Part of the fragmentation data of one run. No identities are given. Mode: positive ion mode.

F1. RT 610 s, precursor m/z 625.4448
84.9953 23
289.9309 13
297.1925 20
311.2099 16
331.9432 18
339.1845 20
351.9516 14
367.1807 21
367.2140 11
369.1950 999
370.1993 268
371.2072 54
393.9641 32
413.9698 18
415.9674 17
455.9807 25
475.9878 31
477.9849 45
540.0039 110
541.0092 22
558.0154 38
558.4917 12
563.4423 16
622.0294 949
622.4904 20
623.0325 235
623.4677 54
625.4445 244

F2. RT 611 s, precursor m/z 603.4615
107.0540 33
119.0563 35
133.0751 57
147.0918 156
157.0771 42
159.0924 47
161.1086 102
169.0630 29
173.1089 32
187.1248 38
199.1260 49
211.1312 30
221.1005 32
267.1968 38
285.2086 31
315.1838 132
323.1867 437
324.1897 103
343.2119 72
344.2166 88
345.2310 271
346.2322 81
347.2149 183
348.2203 43
349.2218 37
540.4451 41
600.4669 317
601.4786 999

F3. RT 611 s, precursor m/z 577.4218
145.0748 10
159.0921 12
161.1081 13
307.1916 20
323.1869 999
324.1907 233
325.2021 281
326.2054 20
341.1989 23
574.4360 18
575.4233 53
577.4221 378

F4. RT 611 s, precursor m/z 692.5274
152.0436 16
277.2005 14
374.2950 152
375.2957 33
376.3076 21
434.2650 12
438.2952 304
439.2983 88
440.2993 25
443.3448 19
444.3494 7
449.2621 11
471.4157 7
557.4858 13
558.4841 18
559.4975 7
612.5254 9
613.5295 6
626.5127 7
628.5281 267
629.5302 143
630.5378 22
631.5313 6
677.5118 6
678.5167 6
689.4994 26
690.5129 25
692.5274 999

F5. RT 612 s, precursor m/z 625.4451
84.9952 36
297.1921 17
307.1907 35
311.2090 15
331.9447 19
339.1829 17
367.1825 30
367.2142 27
369.1951 103
370.1981 26
371.2104 73
393.9635 42
413.9692 25
415.9675 15
455.9806 28
475.9911 22
477.9834 60
540.0043 148
541.0025 27
558.0150 42
558.4841 77
559.4838 30
563.4411 75
564.4460 30
622.0286 999
622.4860 17
623.0305 246
623.4606 87

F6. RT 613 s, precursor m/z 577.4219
93.0377 18
95.0532 12
105.0401 11
109.0712 14
119.0553 13
121.0728 20
133.0759 13
135.0904 15
147.0909 17
157.0753 14
159.0921 13
161.1096 13
211.1279 10
225.0558 14
227.1613 11
307.1944 15
319.1765 24
321.1710 20
323.1870 999
324.1894 212
325.2028 215
326.2061 16
341.1974 30
515.4106 18
574.4468 30
574.4863 20
575.4279 93
577.4226 357

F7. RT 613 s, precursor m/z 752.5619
91.0224 33
97.0346 33
109.0694 33
119.0571 39
121.0733 46
129.0284 32
133.0739 45
135.0903 38
147.0916 32
171.0930 34
175.1254 30
203.1603 104
269.2130 63
294.3028 83
307.2872 125
308.2909 36
320.1382 34
330.2690 38
361.2646 999
362.2682 271
363.2730 39
392.2847 339
393.2884 84
466.3235 42
611.5415 86
612.5443 46
749.5559 232
750.5640 128

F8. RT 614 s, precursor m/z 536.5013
94.0331 28
121.0735 15
122.0690 11
133.0752 12
245.2099 17
250.2372 79
251.2408 15
256.2481 37
262.2380 999
263.2414 211
264.2466 19
280.2500 175
281.2529 30
500.4806 12
518.4904 29

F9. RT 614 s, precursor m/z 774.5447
119.0562 32
120.9376 305
133.0738 46
135.0917 38
145.9714 100
147.0909 34
163.9850 628
176.9715 28
184.0511 243
203.1581 33
307.2879 189
308.2932 53
414.2668 43
427.2498 31
463.2170 224
464.2200 55
611.5365 103
612.5430 62
633.5217 363
634.5267 186
635.5292 48
651.5328 52
731.5018 999
732.5044 444
733.5091 128
771.5814 47
772.5751 118
774.5444 865

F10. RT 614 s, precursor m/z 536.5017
93.0372 12
94.0330 28
95.0529 13
109.0712 10
119.0571 11
121.0714 12
133.0741 12
135.0889 12
245.2108 19
250.2373 81
251.2393 11
256.2489 33
262.2379 999
263.2414 208
264.2460 18
280.2501 163
281.2530 43
282.2641 10
500.4790 12
518.4916 35
519.4919 10

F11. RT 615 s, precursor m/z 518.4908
69.0338 15
93.0384 15
94.0336 21
95.0555 20
119.0612 16
121.0761 26
122.0654 26
131.0590 13
133.0744 41
135.0905 31
149.1061 13
245.2069 31
250.2379 110
251.2383 22
256.2495 54
261.1671 45
262.2377 999
263.2409 259
264.2490 23
280.2097 14
280.2490 252
281.2525 38
500.4742 17
502.4958 20
515.3523 59
515.4059 18
516.4631 14
518.4882 48

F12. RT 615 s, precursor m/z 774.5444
95.0523 39
120.9378 304
121.0702 52
123.0877 41
145.9734 105
163.9851 663
176.9733 51
184.0518 227
203.1601 43
307.2868 227
308.2919 85
414.2647 45
445.2648 58
457.3245 44
463.2169 271
464.2224 91
609.4492 70
611.5399 138
612.5422 72
633.5220 427
634.5259 219
651.5327 72
731.5005 999
732.5043 587
733.5043 144
771.6219 92
772.5814 98
774.5448 948

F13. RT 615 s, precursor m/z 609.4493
117.0415 16
119.0569 17
121.0719 28
133.0742 23
135.0896 22
145.0758 19
147.0917 27
157.0784 19
159.0950 19
163.0882 19
169.0792 18
171.0937 26
185.1095 18
197.1124 17
211.1287 17
225.1492 27
253.1789 18
323.1891 32
351.1815 39
353.1989 611
354.2020 155
355.2140 397
356.2184 56
357.2304 30
606.4288 28
606.4787 32
607.4324 172
609.4493 999

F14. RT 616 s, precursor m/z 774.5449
95.0539 42
120.9386 317
135.0883 36
145.9715 50
161.1085 34
163.9846 453
176.9695 50
184.0511 194
203.1578 50
262.2375 36
307.2869 175
308.2919 49
445.2636 55
463.2179 217
464.2200 53
611.5385 89
612.5470 49
633.5221 323
634.5253 150
635.5324 71
651.5293 60
731.4997 999
732.5039 464
733.5072 104
771.5743 42
771.6305 40
772.5696 80
774.5442 805

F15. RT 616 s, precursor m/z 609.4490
93.0418 24
119.0576 32
131.0597 25
133.0748 31
135.0912 30
145.0749 53
147.0909 31
159.0915 36
161.1096 34
171.0916 32
173.1130 28
183.0941 41
197.1147 39
211.1291 25
213.1449 30
323.1865 62
337.1621 29
351.1819 179
352.1895 48
353.1991 847
354.2038 188
355.2154 801
356.2199 188
357.2257 43
606.4239 53
606.4587 44
607.4338 666
609.4508 999

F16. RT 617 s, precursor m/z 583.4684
95.0520 22
121.0721 27
135.0910 22
145.0755 36
147.0928 51
151.0873 45
157.0749 24
171.0963 21
179.0827 19
227.1609 22
279.1567 19
323.1875 39
324.1907 47
325.2018 191
326.2031 42
327.1834 41
327.2178 249
328.2212 72
329.1986 43
329.2343 32
357.2187 20
523.4105 25
525.4254 28
580.4388 128
580.6462 34
581.3273 29
581.4525 500
583.4670 999

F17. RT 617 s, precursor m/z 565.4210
151.0487 10
282.2655 19
310.2954 14
311.1856 12
311.2447 31
313.2625 45
323.1869 999
324.1901 199
325.1979 34
341.1984 22
549.4802 12
562.4890 37
563.4376 22
563.4777 24
565.4210 391

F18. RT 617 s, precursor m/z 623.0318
331.9441 90
339.1819 111
340.1911 61
351.9519 88
363.2789 82
364.2753 52
365.1972 50
365.2581 126
369.1963 237
371.2107 222
393.9636 135
413.9686 116
415.9663 111
455.9829 172
457.9770 68
475.9901 194
477.9852 267
540.0039 880
541.0070 111
558.0145 256
563.4446 56
565.4575 63
619.5222 109
620.4812 108
620.5245 140
621.4534 187
621.5058 683
623.0324 999

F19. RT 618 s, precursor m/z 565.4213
282.2643 16
310.2955 11
311.2455 27
313.1657 12
313.2620 53
323.1867 999
324.1906 241
325.1937 30
341.1985 28
549.4861 19
562.4299 14
562.4785 19
563.4442 17
563.4815 14
565.4205 366

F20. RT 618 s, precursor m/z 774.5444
95.0536 45
107.0564 50
120.9384 258
121.0724 42
135.0895 47
145.9719 84
163.9848 658
176.9706 63
184.0511 155
262.2389 47
307.2875 268
414.2667 60
427.2555 42
445.2581 55
463.2172 247
464.2189 74
607.4342 94
608.4395 64
611.5391 96
612.5450 76
633.5234 376
634.5233 233
731.5014 999
732.5034 566
733.5043 105
771.6290 61
772.5733 129
774.5459 785

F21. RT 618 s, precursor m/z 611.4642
133.0735 35
135.0893 24
145.0761 41
147.0952 26
151.0900 26
159.0902 32
310.2967 27
323.1863 134
323.2825 24
324.1933 25
325.1995 40
351.1793 40
352.1898 89
353.1992 202
354.2033 86
355.2151 999
356.2193 251
357.2308 133
359.2154 33
553.4230 30
592.6190 29
607.4316 57
608.4368 851
608.6655 82
609.3549 39
609.4435 835
609.6765 44
611.4631 994

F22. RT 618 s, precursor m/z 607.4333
95.0540 9
107.0547 8
133.0753 11
151.0865 8
159.0947 9
187.1263 9
195.1108 9
197.1116 12
209.1110 9
269.1775 8
296.3199 8
306.2329 11
323.1871 45
324.1905 11
325.2031 11
349.2241 8
351.1841 74
352.1898 22
353.1965 81
354.2074 15
355.2159 173
356.2176 8
551.4344 11
565.4230 11
604.4658 23
605.4172 28
605.4642 38
607.4331 999

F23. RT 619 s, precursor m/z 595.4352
119.0567 69
159.0905 45
205.1041 101
213.1457 65
281.1748 46
309.2066 98
323.1915 91
324.1899 107
325.2014 43
337.1663 388
337.2041 123
338.1693 96
338.2098 53
339.1824 167
339.2179 169
340.2169 44
341.1978 999
342.2049 146
343.2146 150
535.4102 45
537.4218 125
539.4300 52
592.4391 109
592.4937 77
592.6786 122
593.4210 355
593.6763 75
595.4330 638

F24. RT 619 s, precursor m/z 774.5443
120.9377 297
121.0724 38
135.0917 38
145.9722 130
163.9849 645
176.9695 54
184.0515 207
203.1618 58
307.2875 278
308.2905 70
414.2664 56
445.2639 82
463.2173 322
464.2204 62
607.4351 104
608.4375 45
611.5369 107
612.5402 80
633.5220 355
634.5246 180
635.5267 54
651.5312 46
731.5021 999
732.5043 585
733.5097 105
771.5937 52
772.5776 184
774.5447 985

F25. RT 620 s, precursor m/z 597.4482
119.0591 12
145.0770 25
147.0952 12
185.1126 12
205.1023 34
283.1899 11
309.2077 36
310.2093 14
319.2193 16
325.2041 15
339.1807 35
339.2188 35
341.1987 624
342.2016 153
343.2121 88
344.2152 17
345.1918 12
345.2281 15
353.1985 17
359.2096 26
537.4217 32
538.4280 15
539.4017 17
539.4441 23
541.4282 15
594.4197 30
595.4371 228
597.4478 999

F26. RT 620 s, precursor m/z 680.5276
149.1081 12
152.0427 13
165.0684 8
195.1156 26
236.1474 9
265.2005 13
358.2984 9
374.2946 142
375.2983 34
376.3053 16
424.2716 9
425.2581 12
431.2506 21
438.2953 310
439.2992 76
440.2969 28
545.4913 15
600.5308 9
609.4443 9
611.4578 9
616.5281 238
617.5300 105
618.5334 15
665.4935 9
677.5337 19
678.5076 16
678.5612 10
680.5270 999

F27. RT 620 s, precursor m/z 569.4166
93.0371 15
95.0532 31
121.0731 21
135.0896 26
143.0598 16
147.0914 26
171.0936 16
175.0905 16
181.0787 24
185.1107 17
264.2555 18
282.2646 20
304.2399 18
311.1864 94
312.1902 44
313.1662 213
313.2682 22
314.1695 52
315.1800 72
317.1950 30
323.1871 25
324.1889 17
325.2019 20
566.4240 47
566.6238 24
567.4333 217
567.6245 17
569.4163 999

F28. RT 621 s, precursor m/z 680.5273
109.0701 16
137.0311 11
149.1066 13
152.0447 19
195.1159 15
265.1963 12
374.2953 173
375.2981 54
376.3092 20
422.2644 10
423.2763 15
424.2797 10
425.2683 10
427.2784 10
438.2957 327
439.2969 109
440.2965 19
545.4885 10
611.4639 22
612.4555 12
616.5275 256
617.5303 112
618.5330 22
665.4974 17
677.5082 20
678.4993 14
678.5689 13
680.5272 999

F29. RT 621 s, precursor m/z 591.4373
107.0555 15
119.0572 11
121.0741 14
147.0914 21
159.0941 13
267.1973 16
285.2063 17
323.1870 999
324.1903 226
325.1972 20
333.2281 13
337.1673 39
339.1789 19
339.2194 19
341.1991 32
588.4651 26
588.5462 22
589.4788 98
591.4371 448

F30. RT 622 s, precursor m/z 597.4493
107.0537 54
145.0763 88
159.0926 46
201.1424 59
309.2068 106
315.1869 50
325.1987 37
326.2020 36
337.1659 50
338.1714 68
338.2068 48
339.1833 213
339.2175 108
341.1987 593
342.2017 204
343.2155 418
344.2137 52
345.1931 43
345.2311 77
353.1986 97
537.4290 63
539.4087 99
540.4402 42
594.4232 229
594.5510 65
595.3133 49
595.4513 764
597.4498 999

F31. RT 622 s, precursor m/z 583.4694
121.0707 17
123.0909 13
133.0741 18
145.0754 13
147.0914 19
157.0769 11
161.1079 18
171.0936 10
189.1413 10
197.1143 9
213.1469 11
269.1743 16
282.2629 17
299.1852 18
323.1833 17
324.1891 25
325.2030 137
326.2045 19
327.2187 210
328.2206 40
329.2007 20
329.2361 90
330.2353 14
331.1789 17
580.4442 97
580.6434 31
581.4530 324
583.4690 999

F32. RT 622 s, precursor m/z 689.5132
90.9448 6
97.0684 7
334.2993 8
349.2021 5
352.3085 10
372.2758 23
374.2949 7
433.2651 250
434.2708 67
435.2701 11
436.2793 78
437.2834 19
438.2943 10
605.4533 49
606.4607 20
607.4639 8
623.4644 6
625.4696 7
628.5226 39
629.5312 21
686.4432 13
686.5017 28
687.5151 43
689.5123 999

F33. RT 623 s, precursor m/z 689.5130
101.0393 8
107.0164 11
137.0343 8
147.0903 8
169.9719 8
334.3073 8
349.2031 19
352.3146 12
353.3125 9
372.2790 32
433.1971 8
433.2642 241
434.2681 72
435.2752 15
436.2809 99
437.2893 16
438.2996 13
553.4613 9
605.4479 62
606.4547 21
623.4636 10
628.5323 37
629.5339 11
686.4460 16
686.5029 38
687.4424 14
687.5052 44
689.5134 999

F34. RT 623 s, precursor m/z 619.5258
133.0744 33
269.9221 25
289.9305 29
297.1717 25
309.2025 21
331.9405 43
349.9518 22
351.9499 38
361.2236 29
363.2776 365
364.2826 102
365.1988 27
365.2633 51
367.2173 30
393.9641 79
413.9705 61
415.9641 45
455.9842 85
457.9805 24
475.9881 79
477.9851 167
540.0035 396
541.0093 25
558.0144 136
563.4425 26
616.4929 45
617.4755 147
619.5254 999

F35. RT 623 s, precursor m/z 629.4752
247.1502 13
265.1631 16
311.2120 11
371.2108 999
372.2142 242
373.2212 46
405.2929 11
626.5323 60
627.4589 253
627.5381 33
629.4740 267

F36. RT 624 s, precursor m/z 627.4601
84.9947 14
369.2318 15
371.2104 999
372.2144 243
373.2194 36
624.4689 12
625.4778 16
627.4600 198

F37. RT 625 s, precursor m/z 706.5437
83.0504 10
165.0676 12
173.0006 13
352.3094 17
374.2955 110
375.2946 33
376.3062 18
416.3116 27
438.2947 271
439.2989 89
440.2960 16
447.2462 149
448.2483 46
449.2610 196
450.2634 55
451.2721 10
480.3064 29
481.3081 15
571.5049 13
642.5447 235
643.5441 104
644.5402 31
645.5234 13
691.5217 10
703.4979 58
703.5609 20
704.4966 36
706.5432 999

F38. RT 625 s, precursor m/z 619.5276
119.0572 12
121.0730 16
161.1073 14
289.9286 16
331.9434 22
351.9521 19
353.1996 18
354.2035 19
361.2260 19
363.2775 461
364.2824 99
365.2571 60
366.2606 13
367.2150 15
393.9633 33
413.9704 16
415.9642 30
455.9872 30
475.9867 51
477.9839 93
540.0037 213
541.0042 24
558.0141 69
563.4437 70
616.4694 28
616.5811 13
617.4739 91
619.5270 999

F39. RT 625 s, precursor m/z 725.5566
90.0041 5
104.0772 24
108.0180 11
132.0742 14
178.0863 6
337.2625 16
338.2662 5
352.3108 27
353.3135 6
416.3145 26
469.3087 332
470.3125 102
471.3131 15
497.3406 7
593.5074 20
594.5108 7
685.4365 17
686.4428 7
722.4782 6
722.5610 131
723.5620 92
725.5563 999

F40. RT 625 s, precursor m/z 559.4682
95.0542 26
105.0423 19
109.0713 33
119.0553 21
145.0756 25
147.0896 16
175.1253 18
197.1084 18
266.2705 20
272.2395 20
284.2829 30
293.1943 18
300.1871 18
301.1636 31
301.2017 65
302.2681 21
303.2163 553
304.2213 142
305.2273 29
307.1913 22
309.2140 27
459.3483 42
485.3599 34
538.5176 75
539.5244 46
556.4402 85
557.4480 353
559.4661 999

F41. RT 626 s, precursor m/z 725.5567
104.0766 25
132.0745 12
337.2620 21
338.2606 6
352.3143 7
469.3084 394
470.3135 103
471.3147 13
497.3389 6
593.5101 22
594.5162 7
722.5591 104
723.5632 60
725.5562 999

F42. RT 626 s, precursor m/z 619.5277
119.0562 11
331.9417 19
351.9530 10
353.1991 56
354.2050 11
361.2276 16
363.2779 448
364.2801 114
365.2034 10
365.2588 27
367.2149 15
367.2719 15
393.9636 30
413.9707 18
415.9644 14
455.9825 25
475.9869 28
477.9893 37
540.0034 143
541.0043 11
558.0148 44
558.4781 13
561.4266 12
563.4406 46
564.4477 13
616.4736 18
617.4687 55
619.5267 999

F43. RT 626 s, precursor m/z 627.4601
84.9954 130
99.0118 36
121.0730 23
144.0746 39
177.1434 22
191.1594 23
239.2182 22
297.1946 56
306.2682 35
310.2627 31
311.2100 74
368.2668 24
369.2308 54
370.2795 25
371.2108 999
372.2127 233
373.2228 76
474.3102 40
530.3730 32
564.4451 77
565.4553 80
566.4636 43
567.4711 60
624.0346 31
624.4693 157
624.5164 110
625.4780 235
627.4626 261

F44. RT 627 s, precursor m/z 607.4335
105.0396 21
107.0555 23
119.0572 25
133.0747 48
145.0776 31
147.0909 44
157.0772 33
159.0933 23
181.0789 35
182.0848 25
195.0970 32
197.1116 35
201.1072 22
209.1136 49
223.1292 22
225.1088 26
251.1630 56
269.1748 46
297.1722 40
351.1832 999
352.1867 223
353.1991 318
354.2047 41
355.2140 56
604.4982 51
605.4436 24
605.4746 30
607.4328 470

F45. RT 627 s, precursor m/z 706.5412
83.0524 38
93.0215 30
95.0536 31
97.0698 68
111.0884 75
125.1050 36
139.1216 20
165.0672 21
172.9981 47
315.2765 45
374.2925 50
438.2961 127
447.2438 111
448.2482 39
449.2609 999
450.2640 319
451.2685 68
480.3107 29
553.4543 39
642.5447 67
643.5518 42
644.5237 46
645.5277 28
703.4943 66
703.5807 42
704.5085 40
704.5734 28
706.5443 388

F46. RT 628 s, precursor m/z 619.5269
159.0936 12
269.9246 13
331.9425 15
349.9519 10
351.9477 15
353.1982 72
354.2028 19
363.2780 455
364.2798 108
365.1962 11
365.2796 13
367.2166 16
393.9634 24
413.9678 29
415.9669 19
455.9814 24
457.9776 14
475.9895 21
477.9867 49
478.9874 12
540.0033 149
541.0071 14
558.0139 39
563.4367 15
602.0242 10
616.4965 24
617.4762 33
619.5273 999

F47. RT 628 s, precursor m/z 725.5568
104.0759 75
108.0209 7
121.0758 7
131.0624 7
132.0765 42
133.0750 11
135.0912 9
147.0910 7
163.1212 8
175.1311 7
337.2613 17
352.3112 11
466.2968 7
469.2462 6
469.3095 388
470.3116 119
471.3223 27
552.3418 6
573.4839 7
593.5134 33
607.3953 10
608.3953 9
665.5173 10
685.4395 11
722.4468 6
722.5596 347
723.5612 223
725.5574 999

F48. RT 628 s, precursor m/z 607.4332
107.0556 45
121.0722 47
133.0736 45
145.0757 46
147.0907 66
157.0758 39
165.0665 37
169.0768 41
173.1097 43
181.0800 69
195.0988 51
215.1227 41
251.1655 69
253.1841 39
269.1730 62
276.2521 51
279.1608 53
299.1914 38
323.1888 36
351.1835 999
352.1880 195
353.2001 643
354.2033 100
355.2137 148
383.2462 58
604.4977 92
605.4561 90
607.4332 552

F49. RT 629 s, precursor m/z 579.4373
323.1869 999
324.1900 230
325.1982 50
341.1981 21
577.4210 11
579.4373 503

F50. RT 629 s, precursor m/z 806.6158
184.0525 9
803.6262 17
804.6293 10
806.6160 999

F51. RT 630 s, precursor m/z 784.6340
96.0494 25
133.0735 27
147.0920 26
184.0529 29
247.2258 42
259.2264 199
260.2297 49
276.2547 999
277.2580 200
278.2622 26
294.2664 125
295.2704 28
328.3106 170
329.3131 39
366.3274 46
394.3620 53
406.3589 35
424.3735 131
425.3752 52
574.5568 33
586.5548 318
587.5587 139
588.5683 78
589.5713 36
604.5661 200
605.5676 92
766.6237 111
767.6270 68

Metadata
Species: Lobophytum sp.
MS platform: maXis
Run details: material: soft coral extract
Title: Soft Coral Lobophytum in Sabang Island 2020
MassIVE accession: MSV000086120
